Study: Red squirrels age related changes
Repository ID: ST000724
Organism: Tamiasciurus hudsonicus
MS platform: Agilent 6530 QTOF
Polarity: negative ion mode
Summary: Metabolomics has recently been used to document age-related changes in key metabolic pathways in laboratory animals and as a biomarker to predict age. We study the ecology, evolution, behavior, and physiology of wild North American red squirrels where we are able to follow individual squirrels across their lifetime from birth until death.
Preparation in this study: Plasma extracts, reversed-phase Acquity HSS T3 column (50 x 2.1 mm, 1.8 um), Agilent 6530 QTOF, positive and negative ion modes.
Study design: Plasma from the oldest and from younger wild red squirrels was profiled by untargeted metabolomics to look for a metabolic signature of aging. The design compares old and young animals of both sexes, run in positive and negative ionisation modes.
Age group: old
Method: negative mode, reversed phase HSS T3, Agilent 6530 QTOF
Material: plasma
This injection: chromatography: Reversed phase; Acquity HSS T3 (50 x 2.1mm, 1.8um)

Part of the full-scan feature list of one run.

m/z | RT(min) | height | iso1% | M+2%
248.961 | 0.55 | 2.0e5 | 4 | 2
316.948 | 0.55 | 1.9e5 | 6 | 2
452.924 | 0.55 | 1.5e5 | 8 | 3
384.936 | 0.55 | 1.5e5 | 7 | 3
588.900 | 0.55 | 1.4e5 | 10 | 4
520.912 | 0.55 | 1.4e5 | 9 | -
656.887 | 0.55 | 9.0e4 | 11 | -
180.973 | 0.55 | 7.1e4 | 3 | -
928.838 | 0.55 | 3.5e4 | - | -
604.873 | 0.55 | 2.4e4 | - | -
536.885 | 0.55 | 2.0e4 | - | -
468.897 | 0.55 | 1.6e4 | - | -
400.909 | 0.55 | 1.1e4 | - | -
112.986 | 0.56 | 3.2e5 | 2 | 1
332.922 | 0.56 | 1.0e4 | - | -
306.919 | 0.57 | 6.2e4 | - | -
238.931 | 0.57 | 5.8e4 | - | -
374.907 | 0.57 | 3.7e4 | - | -
240.929 | 0.57 | 1.9e4 | - | -
578.870 | 0.57 | 1.9e4 | - | -
102.957 | 0.58 | 6.5e4 | - | -
288.858 | 0.58 | 3.4e4 | - | -
286.861 | 0.58 | 3.3e4 | - | -
104.954 | 0.58 | 2.0e4 | - | -
170.944 | 0.58 | 1.6e4 | - | -
354.849 | 0.58 | 1.4e4 | - | -
356.846 | 0.58 | 1.4e4 | - | -
290.856 | 0.58 | 1.1e4 | - | -
472.762 | 0.58 | 9.1e3 | - | -
482.793 | 0.58 | 8.5e3 | - | -
220.871 | 0.59 | 1.5e4 | - | -
218.874 | 0.59 | 1.5e4 | - | -
346.817 | 0.59 | 1.2e4 | - | -
344.820 | 0.59 | 9.1e3 | - | -
278.830 | 0.60 | 3.4e4 | - | -
276.833 | 0.60 | 2.6e4 | - | -
280.827 | 0.60 | 1.6e4 | - | -
336.789 | 0.60 | 1.2e4 | - | -
154.062 | 0.60 | 8.8e3 | - | -
179.056 | 0.61 | 7.8e4 | - | -
225.062 | 0.61 | 3.3e4 | - | -
89.025 | 0.61 | 1.8e4 | - | -
161.045 | 0.61 | 9.0e3 | - | -
92.929 | 0.61 | 7.8e4 | - | -
268.802 | 0.61 | 7.0e4 | - | -
94.926 | 0.61 | 4.7e4 | - | -
270.799 | 0.61 | 4.5e4 | - | -
266.804 | 0.61 | 4.2e4 | - | -
150.887 | 0.61 | 3.8e4 | - | -
152.884 | 0.61 | 3.7e4 | - | -
560.593 | 0.61 | 2.1e4 | - | -
562.589 | 0.61 | 1.7e4 | - | -
444.675 | 0.61 | 1.7e4 | - | -
794.426 | 0.61 | 1.6e4 | - | -
502.634 | 0.61 | 1.6e4 | - | -
442.678 | 0.61 | 1.5e4 | - | -
272.795 | 0.61 | 1.4e4 | - | -
386.716 | 0.61 | 1.4e4 | - | -
796.423 | 0.61 | 1.4e4 | - | -
324.763 | 0.61 | 1.3e4 | - | -
500.637 | 0.61 | 1.3e4 | - | -
558.595 | 0.61 | 1.3e4 | - | -
792.429 | 0.61 | 1.2e4 | - | -
504.632 | 0.61 | 1.1e4 | - | -
446.672 | 0.61 | 1.1e4 | - | -
564.587 | 0.61 | 8.7e3 | - | -
61.990 | 0.63 | 1.2e5 | - | -
242.053 | 0.63 | 9.8e4 | - | -
145.062 | 0.63 | 4.8e4 | - | -
210.842 | 0.63 | 2.9e4 | - | -
326.760 | 0.63 | 2.5e4 | - | -
208.845 | 0.63 | 2.3e4 | - | -
328.757 | 0.63 | 1.9e4 | - | -
384.719 | 0.63 | 1.4e4 | - | -
212.839 | 0.63 | 1.3e4 | - | -
154.881 | 0.63 | 1.2e4 | - | -
118.051 | 0.63 | 9.7e3 | - | -
215.033 | 0.64 | 2.5e6 | 7 | 34
174.089 | 0.64 | 2.7e4 | - | -
152.048 | 0.64 | 9.7e3 | - | -
210.066 | 0.64 | 9.2e3 | - | -
163.024 | 0.64 | 9.1e3 | - | -
157.036 | 0.66 | 5.4e4 | - | -
135.030 | 0.66 | 1.3e5 | 4 | -
158.045 | 0.66 | 8.9e4 | - | -
185.022 | 0.66 | 2.7e4 | 7 | 35
130.062 | 0.66 | 2.6e4 | - | -
237.986 | 0.66 | 9.2e3 | - | -
377.085 | 0.67 | 6.1e4 | - | -
133.014 | 0.67 | 5.8e4 | - | -
256.058 | 0.67 | 2.8e4 | - | -
254.982 | 0.67 | 1.7e4 | - | -
435.044 | 0.67 | 1.4e4 | 15 | 63
264.058 | 0.67 | 1.2e4 | - | -
161.009 | 0.67 | 1.0e4 | - | -
343.996 | 0.67 | 8.5e3 | - | -
144.030 | 0.69 | 2.6e4 | - | -
105.019 | 0.69 | 2.4e4 | - | -
199.037 | 0.69 | 1.7e4 | - | -
285.083 | 0.69 | 1.0e4 | - | -
162.978 | 0.69 | 8.5e3 | - | -
149.045 | 0.69 | 8.4e3 | - | -
197.807 | 0.70 | 4.9e4 | 3 | 50
195.810 | 0.70 | 4.1e4 | 3 | -
145.014 | 0.71 | 1.2e5 | - | -
101.025 | 0.71 | 1.9e4 | 6 | -
134.010 | 0.72 | 3.2e4 | - | -
202.973 | 0.72 | 1.9e4 | - | -
115.999 | 0.72 | 1.1e4 | - | -
306.058 | 0.72 | 1.1e4 | 17 | -
279.038 | 0.73 | 2.5e4 | 13 | 36
191.019 | 0.75 | 1.5e4 | 9 | -
154.918 | 0.78 | 1.1e4 | - | -
96.960 | 0.80 | 1.0e4 | - | -
164.947 | 0.81 | 8.8e3 | - | -
213.888 | 0.85 | 8.7e3 | - | -
146.983 | 0.86 | 3.2e4 | 4 | 34
208.973 | 0.86 | 2.9e4 | 5 | 7
134.009 | 0.86 | 9.4e3 | - | -
201.038 | 0.87 | 8.3e4 | 7 | -
269.087 | 0.87 | 2.7e4 | 13 | -
125.001 | 0.87 | 2.2e4 | - | -
313.051 | 0.87 | 9.0e3 | - | -
89.025 | 0.88 | 5.0e5 | 3 | 1
179.056 | 0.88 | 3.7e4 | 8 | -
187.042 | 0.88 | 2.4e4 | 8 | -
160.841 | 0.89 | 8.9e3 | - | -
162.838 | 0.89 | 8.4e3 | - | -
88.990 | 0.95 | 3.7e5 | - | -
146.983 | 0.97 | 1.7e4 | 4 | -
269.087 | 0.97 | 1.7e4 | 19 | -
187.042 | 0.98 | 2.3e4 | - | -
279.039 | 0.98 | 2.3e4 | - | -
125.001 | 0.98 | 1.9e4 | - | -
89.025 | 0.99 | 5.8e5 | 3 | 1
201.038 | 0.99 | 7.8e4 | 8 | -
159.030 | 0.99 | 5.3e4 | - | -
179.056 | 0.99 | 4.2e4 | - | -
225.062 | 1.00 | 1.4e4 | 12 | -
208.974 | 1.01 | 2.8e4 | - | -
189.040 | 1.01 | 2.1e4 | - | -
209.008 | 1.03 | 3.3e4 | 9 | -
115.003 | 1.04 | 1.3e4 | 7 | -
191.020 | 1.05 | 1.4e4 | 9 | -
171.008 | 1.10 | 9.4e3 | - | -
135.031 | 1.11 | 7.0e4 | 8 | -
195.811 | 1.16 | 1.3e4 | - | -
197.807 | 1.17 | 1.6e4 | - | -
128.035 | 1.22 | 6.5e4 | 7 | -
159.029 | 1.24 | 2.4e4 | - | -
151.026 | 1.30 | 5.5e4 | 7 | 1
117.019 | 1.34 | 6.8e4 | 5 | -
180.066 | 1.34 | 5.7e4 | 11 | 1
248.053 | 1.34 | 8.4e3 | 12 | -
279.039 | 1.35 | 6.9e4 | 10 | 33
209.012 | 1.36 | 2.4e4 | 9 | 7
243.062 | 1.38 | 1.9e4 | 12 | 3
289.067 | 1.38 | 1.6e4 | 16 | 3
189.040 | 1.41 | 1.0e4 | 11 | -
161.045 | 1.52 | 1.7e4 | 8 | -
103.040 | 1.53 | 1.5e4 | 6 | -
215.034 | 1.53 | 9.6e3 | - | -
171.027 | 1.54 | 1.2e4 | - | -
174.113 | 1.57 | 1.2e4 | - | -
160.842 | 1.58 | 1.6e4 | - | -
162.838 | 1.62 | 1.4e4 | - | -
130.087 | 1.62 | 6.0e4 | 8 | -
198.074 | 1.62 | 1.2e4 | - | -
129.060 | 1.72 | 7.7e4 | - | -
255.822 | 1.73 | 8.6e3 | - | -
387.022 | 1.86 | 9.6e3 | - | -
282.084 | 1.87 | 1.0e4 | 15 | -
267.074 | 1.87 | 5.2e5 | 12 | 2
535.155 | 1.87 | 1.6e5 | 23 | 5
303.050 | 1.87 | 8.4e4 | 12 | 31
557.136 | 1.87 | 3.0e4 | 26 | 7
365.041 | 1.87 | 2.2e4 | 15 | 7
335.061 | 1.87 | 2.1e4 | - | -
96.960 | 1.87 | 1.7e4 | - | -
825.217 | 1.87 | 9.2e3 | 36 | 13
550.166 | 1.87 | 8.5e3 | 28 | -
325.032 | 1.89 | 1.1e4 | 16 | -
419.082 | 1.89 | 9.5e3 | 18 | -
129.019 | 1.90 | 1.1e5 | 6 | 1
160.044 | 1.92 | 1.3e4 | - | -
207.076 | 2.23 | 8.7e3 | 11 | -
115.040 | 2.35 | 5.0e4 | 6 | -
293.055 | 2.52 | 9.6e3 | - | -
222.030 | 2.55 | 1.2e4 | 12 | 34
232.059 | 2.56 | 3.0e4 | 14 | 2
564.193 | 2.56 | 1.9e4 | 30 | 8
164.072 | 2.57 | 4.6e5 | 10 | 1
683.267 | 2.57 | 2.7e4 | 42 | 11
351.132 | 2.57 | 2.4e4 | 20 | -
712.220 | 2.57 | 1.0e4 | 45 | -
188.986 | 2.57 | 1.3e5 | 8 | 5
117.055 | 2.60 | 9.3e3 | - | -
136.991 | 2.89 | 3.7e4 | 6 | 6
117.056 | 3.07 | 1.1e4 | - | -
172.991 | 3.13 | 2.3e4 | 9 | -
218.103 | 3.38 | 4.6e4 | 10 | 2
212.002 | 3.43 | 9.1e3 | 12 | 7
117.056 | 3.61 | 3.8e4 | 7 | -
145.051 | 3.68 | 1.7e5 | 7 | 1
203.083 | 3.68 | 1.9e5 | 15 | 71
409.167 | 3.68 | 4.3e4 | 27 | 40
407.173 | 3.68 | 3.0e4 | 27 | -
239.059 | 3.68 | 1.6e4 | 16 | 99
431.149 | 3.69 | 1.6e4 | 29 | 39
429.155 | 3.69 | 1.2e4 | 32 | -
261.041 | 3.69 | 9.9e3 | 15 | 100
271.070 | 3.71 | 1.3e4 | 16 | 71
181.050 | 3.93 | 2.1e4 | 11 | 2
254.081 | 3.95 | 3.7e4 | 14 | 32
218.104 | 3.96 | 2.7e4 | 14 | -
285.062 | 4.10 | 3.5e4 | 14 | 3
129.056 | 4.48 | 1.2e5 | 7 | -
138.056 | 4.78 | 9.0e3 | 11 | -
129.056 | 4.89 | 1.4e5 | 7 | 1
197.042 | 4.89 | 8.8e3 | - | -
178.051 | 4.93 | 5.3e4 | 11 | 1
137.037 | 5.47 | 3.2e4 | 8 | -
205.024 | 5.47 | 1.9e4 | 10 | -
194.996 | 5.47 | 1.2e4 | 7 | 27
297.064 | 5.47 | 1.1e4 | 16 | -
131.071 | 5.66 | 3.0e4 | 7 | -
168.989 | 5.76 | 2.8e4 | 4 | -
212.979 | 5.77 | 4.3e4 | 5 | -
192.066 | 5.77 | 1.3e4 | 12 | -
361.130 | 6.49 | 2.4e4 | 21 | -
249.088 | 6.60 | 1.5e4 | - | -
345.135 | 6.74 | 3.2e4 | 22 | 4
112.986 | 6.98 | 1.5e4 | - | -
165.055 | 7.23 | 9.8e3 | 11 | -
172.097 | 7.34 | 8.7e3 | 14 | -
345.135 | 7.56 | 7.5e4 | 20 | 4
165.032 | 7.66 | 1.5e4 | 12 | -
145.043 | 7.79 | 1.1e4 | 10 | -
206.082 | 7.88 | 2.0e4 | - | -
137.024 | 8.41 | 9.0e3 | 9 | -
173.081 | 8.46 | 1.8e4 | 10 | -
171.066 | 8.60 | 9.0e3 | 10 | -
507.973 | 8.65 | 1.4e4 | 24 | 34
239.144 | 8.65 | 9.9e3 | - | -
691.277 | 8.66 | 2.2e6 | 44 | 12
345.135 | 8.66 | 1.5e6 | 21 | 3
713.259 | 8.66 | 2.1e5 | 43 | 11
691.498 | 8.66 | 1.7e5 | - | -
381.111 | 8.66 | 1.3e5 | 21 | 34
816.140 | 8.68 | 1.3e4 | 45 | 67
505.976 | 8.69 | 1.5e4 | 23 | -
413.122 | 8.71 | 3.9e4 | 23 | -
403.093 | 8.71 | 1.1e4 | 24 | -
415.138 | 9.07 | 1.9e4 | 26 | 5
382.151 | 9.07 | 1.1e4 | - | -
347.151 | 9.08 | 2.4e5 | 20 | 3
695.308 | 9.08 | 3.6e4 | 42 | 12
383.128 | 9.08 | 3.2e4 | 22 | 33
717.289 | 9.08 | 9.4e3 | 43 | 15
189.113 | 9.77 | 1.2e4 | 10 | -
966.001 | 10.05 | 1.1e5 | 20 | 4
955.971 | 10.06 | 4.4e4 | 20 | 34
119.036 | 10.11 | 5.4e4 | - | -
189.113 | 10.20 | 1.0e4 | 11 | -
966.001 | 10.25 | 6.0e4 | 20 | 4
145.087 | 10.32 | 9.7e3 | 8 | -
359.135 | 10.86 | 9.2e3 | 21 | -
349.106 | 10.86 | 9.1e3 | 19 | 36
187.097 | 10.95 | 9.4e4 | 10 | 2
209.079 | 10.95 | 1.0e4 | 11 | -
119.036 | 11.27 | 3.5e4 | 8 | -
966.001 | 11.27 | 2.7e4 | 19 | 4
198.113 | 11.63 | 2.1e4 | 14 | -
159.103 | 11.91 | 2.3e4 | 10 | -
359.125 | 12.03 | 9.2e3 | 23 | -
119.036 | 12.20 | 3.0e4 | 8 | -
119.036 | 12.48 | 5.5e4 | 7 | -
119.036 | 12.88 | 3.0e4 | 7 | -
201.112 | 13.18 | 1.1e4 | 15 | -
209.094 | 13.19 | 2.2e4 | 9 | -
159.102 | 13.28 | 1.3e4 | 10 | -
115.076 | 13.41 | 1.1e4 | 10 | -
395.163 | 13.59 | 1.1e4 | 26 | 34
173.118 | 13.66 | 1.3e4 | 10 | -
169.087 | 13.67 | 1.4e4 | 13 | -
185.118 | 13.75 | 1.1e4 | 14 | -
955.971 | 13.77 | 1.0e4 | - | -
119.036 | 13.77 | 1.1e5 | 7 | -
112.986 | 13.77 | 2.4e4 | - | -
407.208 | 14.03 | 1.2e5 | 22 | 6
397.179 | 14.03 | 5.9e4 | 21 | 33
966.001 | 14.32 | 2.1e4 | 23 | -
411.185 | 14.37 | 9.1e3 | 24 | 10
514.285 | 14.49 | 2.1e4 | 34 | 12
614.331 | 14.82 | 9.2e3 | 37 | 8
614.331 | 15.06 | 8.5e3 | 30 | 8
229.144 | 15.21 | 1.3e4 | 11 | -
453.213 | 15.49 | 8.6e3 | 26 | 8
253.144 | 15.93 | 1.5e4 | 19 | 5
453.213 | 15.96 | 1.1e4 | 27 | 6
242.176 | 16.00 | 1.2e4 | 19 | -
307.061 | 16.01 | 1.3e4 | 20 | -
185.118 | 16.06 | 2.3e4 | 10 | -
469.208 | 16.08 | 8.7e3 | 26 | -
425.218 | 16.14 | 1.8e4 | 23 | -
415.190 | 16.14 | 1.6e4 | 23 | 37
549.235 | 16.39 | 2.5e4 | 32 | 7
455.229 | 16.51 | 6.2e4 | 26 | 6
187.134 | 16.53 | 1.7e4 | 11 | -
275.165 | 16.56 | 1.0e4 | 26 | -
329.233 | 16.95 | 4.2e4 | 20 | 4
343.177 | 17.00 | 1.1e4 | 21 | -
335.222 | 17.07 | 1.2e4 | 25 | 4
309.171 | 17.47 | 9.7e3 | 20 | -
453.213 | 17.48 | 1.3e4 | 26 | 6
187.134 | 17.50 | 3.8e4 | 11 | 2
194.082 | 17.53 | 5.3e4 | 12 | 2
293.176 | 17.58 | 1.9e4 | 18 | -
594.306 | 17.94 | 4.1e4 | 28 | -
541.338 | 18.04 | 1.3e4 | 33 | 8
594.306 | 18.09 | 3.9e4 | 29 | -
596.321 | 18.16 | 1.6e4 | 32 | 8
213.149 | 18.30 | 1.9e4 | 17 | -
335.223 | 18.34 | 1.2e4 | 25 | -
582.272 | 18.52 | 3.4e4 | 30 | 12
572.242 | 18.52 | 8.5e3 | 31 | 39
514.286 | 18.55 | 1.1e6 | 30 | 10
972.476 | 18.58 | 1.9e4 | 56 | 23
435.204 | 18.59 | 6.7e5 | 25 | 4
871.413 | 18.59 | 9.6e4 | 49 | 15
471.180 | 18.59 | 3.5e4 | 25 | 35
503.190 | 18.59 | 2.3e4 | 27 | 7
535.127 | 18.59 | 1.1e4 | 36 | -
950.493 | 18.59 | 8.8e3 | 56 | 22
893.394 | 18.59 | 1.2e4 | 52 | 19
343.249 | 18.86 | 1.1e4 | 27 | -
309.207 | 18.87 | 8.9e3 | 19 | -
541.339 | 19.08 | 3.0e4 | 33 | 8
531.309 | 19.09 | 9.3e3 | 33 | 39
343.249 | 19.24 | 1.0e4 | 23 | -
437.220 | 19.43 | 6.3e5 | 25 | 4
875.445 | 19.43 | 8.0e4 | 49 | 16
505.206 | 19.43 | 3.2e4 | 28 | 6
897.427 | 19.43 | 1.6e4 | 43 | 16
495.177 | 19.43 | 1.1e4 | 26 | 36
473.196 | 19.44 | 3.0e4 | 28 | 38
315.197 | 19.47 | 1.7e4 | 22 | 5
251.129 | 19.49 | 1.3e4 | 17 | -
335.223 | 19.59 | 2.1e4 | 25 | 4
215.165 | 19.61 | 1.4e4 | 16 | -
578.312 | 19.67 | 1.2e4 | 30 | 28
525.345 | 19.69 | 1.2e5 | 33 | 7
515.315 | 19.69 | 3.0e4 | 32 | 37
309.207 | 19.73 | 2.0e4 | 22 | -
411.203 | 19.81 | 1.1e4 | 24 | 9
239.165 | 19.86 | 2.4e4 | 15 | 3
578.310 | 19.88 | 1.3e4 | 33 | -
311.223 | 19.91 | 1.0e4 | 20 | -
580.326 | 19.99 | 1.5e4 | 31 | 9
347.207 | 20.02 | 1.7e4 | 21 | -
525.345 | 20.03 | 7.6e5 | 32 | 6
515.316 | 20.03 | 1.5e5 | 29 | 35
995.661 | 20.03 | 4.4e4 | 63 | 53
309.207 | 20.14 | 1.2e5 | 20 | -
498.291 | 20.18 | 3.3e5 | 29 | 9
566.277 | 20.19 | 1.5e4 | 38 | -
277.145 | 20.23 | 1.7e4 | 19 | 4
345.184 | 20.23 | 1.1e4 | 22 | -
335.223 | 20.24 | 2.1e4 | 24 | 4
311.223 | 20.25 | 5.8e4 | 21 | -
611.380 | 20.35 | 9.0e3 | 43 | 9
385.223 | 20.42 | 3.0e4 | 24 | 5
221.154 | 20.45 | 8.4e3 | 17 | -
809.434 | 20.51 | 2.6e4 | 46 | 14
397.223 | 20.53 | 4.9e4 | 24 | 5
317.212 | 20.61 | 2.3e4 | 23 | 5
580.325 | 20.61 | 8.4e3 | 31 | -
335.223 | 20.68 | 4.8e4 | 21 | 4
309.207 | 20.76 | 1.8e4 | 20 | 6
349.239 | 20.85 | 2.3e4 | 23 | -
389.218 | 20.90 | 1.2e4 | 22 | -
241.180 | 21.01 | 1.9e4 | 18 | -
399.237 | 21.17 | 1.3e4 | 24 | 9
317.212 | 21.21 | 4.1e4 | 21 | 3
250.145 | 21.22 | 1.7e4 | 18 | 2
309.207 | 21.23 | 1.2e4 | 21 | -
315.254 | 21.29 | 2.1e4 | 19 | -
285.207 | 21.30 | 1.3e4 | 21 | -
633.401 | 21.37 | 1.6e4 | 40 | 15
265.148 | 21.38 | 2.8e4 | 15 | -
485.259 | 21.39 | 1.4e4 | 29 | -
633.402 | 21.48 | 2.4e4 | 41 | 10
271.228 | 21.53 | 2.0e4 | - | -
315.197 | 21.55 | 3.1e4 | 22 | -
376.201 | 21.56 | 1.1e4 | 43 | -
753.408 | 21.56 | 9.2e3 | 48 | 13
311.223 | 21.57 | 2.0e4 | 21 | -
243.197 | 21.59 | 1.0e4 | 14 | -
331.205 | 21.59 | 8.5e3 | - | -
295.228 | 21.60 | 9.9e4 | 19 | 3
